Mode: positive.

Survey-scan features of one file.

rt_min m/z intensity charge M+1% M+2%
1.46 731.663 2.9e5 - - -
1.46 709.548 2.2e5 - - -
1.47 707.540 1.4e6 - - -
1.47 742.533 1.2e6 1 47 -
1.47 723.598 1.0e6 1 21 -
1.47 709.512 7.3e5 1 64 -
1.47 720.490 5.6e5 - - -
1.47 717.521 3.4e5 - - -
1.47 700.410 2.4e5 - - -
1.47 718.468 2.2e5 - - -
1.48 732.607 3.4e6 1 27 -
1.48 727.514 1.3e6 - - -
1.48 749.623 1.2e6 - - -
1.48 702.539 1.0e6 - - -
1.48 743.615 8.0e5 - - -
1.48 701.555 4.5e5 - - -
1.48 736.529 2.7e5 - - -
1.49 748.583 3.9e6 - - -
1.49 701.408 1.9e6 - - -
1.49 746.502 1.8e6 1 29 -
1.49 749.505 1.7e6 - - -
1.49 744.489 6.3e5 - - -
1.49 743.437 4.3e5 - - -
1.49 714.452 2.5e5 - - -
1.50 720.589 4.5e7 - - -
1.50 717.591 2.4e6 - - -
1.50 741.481 2.1e6 1 42 -
1.50 738.659 5.5e5 - - -
1.50 711.631 3.0e5 - - -
1.50 716.448 2.7e5 - - -
1.50 723.553 2.6e5 - - -
1.52 718.573 1.8e7 1 46 -
1.52 742.571 1.3e7 - - -
1.52 746.603 9.1e6 1 45 -
1.52 731.605 8.5e6 - - -
1.52 726.559 7.6e6 - - -
1.52 736.575 6.3e6 1 21 -
1.52 747.288 5.9e6 - - -
1.52 740.555 5.0e6 - - -
1.52 706.577 3.9e6 - - -
1.52 706.537 3.3e6 - - -
1.52 748.620 3.2e6 - - -
1.52 745.590 2.3e6 - - -
1.52 728.559 1.5e6 - - -
1.52 733.556 7.7e5 - - -
1.52 723.491 5.3e5 - - -
1.52 712.643 4.7e5 - - -
1.52 708.580 3.8e5 - - -
1.52 729.597 3.2e5 - - -
1.52 705.483 3.0e5 - - -
1.52 711.495 2.5e5 - - -
1.55 759.636 4.6e6 - - -
1.55 789.677 1.4e6 - - -
1.56 768.267 6.8e6 - - -
1.56 767.614 1.2e6 - - -
1.56 754.536 1.0e6 - - -
1.56 793.591 9.5e5 - - -
1.58 781.554 5.4e6 - - -
1.58 769.709 1.0e6 - - -
1.59 774.596 1.1e6 - - -
1.59 761.639 9.5e5 - - -
1.59 772.300 8.8e5 - - -
1.59 791.582 6.8e5 - - -
1.60 772.519 1.8e7 - - -
1.60 789.617 6.7e6 - - -
1.60 791.343 5.8e6 - - -
1.60 795.649 3.6e6 - - -
1.60 767.480 2.8e6 1 48 -
1.60 798.304 1.9e6 - - -
1.60 750.510 1.8e6 - - -
1.60 754.592 1.6e6 - - -
1.60 766.611 1.1e6 - - -
1.61 758.569 3.6e7 - - -
1.61 787.489 5.8e6 1 48 -
1.61 785.652 1.9e6 - - -
1.61 763.310 1.1e6 - - -
1.62 798.596 2.1e6 - - -
1.62 778.618 1.4e6 - - -
1.62 760.300 1.3e6 - - -
1.62 761.645 8.6e5 - - -
1.64 771.514 3.1e7 - - -
1.64 790.630 1.4e7 1 47 -
1.64 794.722 4.8e6 1 62 -
1.64 770.602 3.5e6 - - -
1.64 767.572 1.8e6 - - -
1.64 797.740 1.6e6 - - -
1.64 770.502 1.4e6 - - -
1.64 795.607 1.3e6 - - -
1.64 764.676 1.0e6 - - -
1.64 751.520 9.0e5 - - -
1.65 762.599 3.0e8 1 47 12
1.65 774.316 1.8e8 1 33 -
1.65 784.582 9.7e7 1 47 -
1.65 786.599 8.7e7 1 46 23
1.65 780.550 1.2e7 - - -
1.65 782.566 9.0e6 1 44 -
1.65 773.524 6.8e6 - - -
1.65 768.705 2.2e6 - - -
1.65 777.326 1.7e6 - - -
1.65 750.584 8.8e5 - - -
1.65 783.640 8.2e5 - - -
1.65 775.532 6.6e5 - - -
1.66 756.551 2.7e7 1 45 -
1.66 760.583 1.8e7 1 43 -
1.66 787.666 6.4e6 1 55 -
1.66 753.587 4.2e6 - - -
1.66 777.620 4.1e6 - - -
1.66 799.677 3.4e6 - - -
1.66 792.346 2.2e6 - - -
1.66 795.508 2.1e6 - - -
1.66 798.665 2.0e6 - - -
1.66 799.544 1.9e6 - - -
1.66 789.493 1.3e6 - - -
1.67 766.566 3.4e6 - - -
1.67 796.651 3.0e6 - - -
1.67 769.592 2.8e6 - - -
1.67 796.521 2.3e6 1 68 -
1.67 761.470 1.2e6 - - -
1.67 783.453 1.0e6 - - -
1.67 799.599 8.7e5 - - -
1.67 776.657 6.6e5 - - -
1.68 766.689 2.3e6 1 53 -
1.68 784.241 1.4e6 - - -
1.68 762.525 1.1e6 - - -
1.72 845.696 3.6e6 - - -
1.72 810.750 1.9e6 - - -
1.72 803.699 1.5e6 - - -
1.72 833.650 9.8e5 - - -
1.72 816.515 8.3e5 - - -
1.72 814.570 6.4e5 - - -
1.72 836.585 6.4e5 - - -
1.72 841.593 5.0e5 - - -
1.72 815.275 3.9e5 - - -
1.73 822.533 1.3e6 1 55 -
1.73 825.441 7.4e5 - - -
1.73 837.501 6.2e5 - - -
1.73 811.716 5.9e5 1 67 -
1.73 834.348 4.8e5 - - -
1.73 849.642 4.4e5 - - -
1.73 816.577 4.2e5 - - -
1.74 838.641 1.4e6 - - -
1.74 832.692 8.0e5 - - -
1.75 821.663 7.2e6 - - -
1.75 804.551 1.4e6 1 48 -
1.75 809.698 4.3e5 - - -
1.77 833.742 1.9e6 - - -
1.77 800.608 1.3e6 - - -
1.77 834.598 1.2e6 - - -
1.77 817.592 8.7e5 - - -
1.77 830.675 6.5e5 - - -
1.77 820.537 3.4e5 - - -
1.78 819.607 3.6e6 - - -
1.78 821.623 1.8e6 - - -
1.78 806.722 1.2e6 1 61 -
1.78 804.653 5.8e5 - - -
1.78 805.713 5.6e5 - - -
1.78 842.594 4.0e5 - - -
1.79 815.649 4.1e6 - - -
1.79 826.563 2.3e6 1 37 -
1.79 815.518 1.3e6 - - -
1.79 844.599 4.7e5 - - -
1.79 826.445 3.9e5 - - -
1.80 836.670 3.5e6 - - -
1.80 803.560 1.5e6 - - -
1.80 838.507 6.4e5 - - -
1.80 834.654 5.6e5 - - -
1.81 831.686 1.3e6 - - -
1.81 831.637 5.2e5 - - -
1.81 847.812 4.3e5 - - -
1.83 838.696 2.2e6 - - -
1.83 821.527 2.0e6 - - -
1.83 832.581 1.0e6 1 56 -
1.83 819.648 9.3e5 - - -
1.84 842.541 2.9e6 1 48 -
1.84 829.669 1.3e6 - - -
1.84 837.593 3.9e5 - - -
1.85 809.470 4.9e6 - - -
1.85 811.602 3.9e6 - - -
1.85 826.770 1.7e6 - - -
1.85 809.739 1.2e6 - - -
1.85 811.756 9.1e5 - - -
1.85 833.700 7.8e5 1 56 -
1.85 830.566 5.1e5 - - -
1.85 807.454 3.9e5 - - -
1.89 872.716 2.1e7 - - -
1.89 888.677 5.2e6 - - -
1.90 896.715 1.5e7 - - -
1.90 894.754 1.3e7 - - -
1.90 881.660 4.9e6 - - -
1.90 890.818 3.7e6 - - -
1.90 891.336 2.2e6 - - -
1.90 853.670 2.1e6 - - -
1.91 868.738 7.3e7 - - -
1.91 852.792 1.9e7 - - -
1.91 875.313 6.4e6 - - -
1.91 863.712 3.6e6 1 59 -
1.91 892.736 3.1e6 - - -
1.91 862.644 2.7e6 - - -
1.91 884.681 1.6e6 - - -
1.91 859.714 1.4e6 - - -
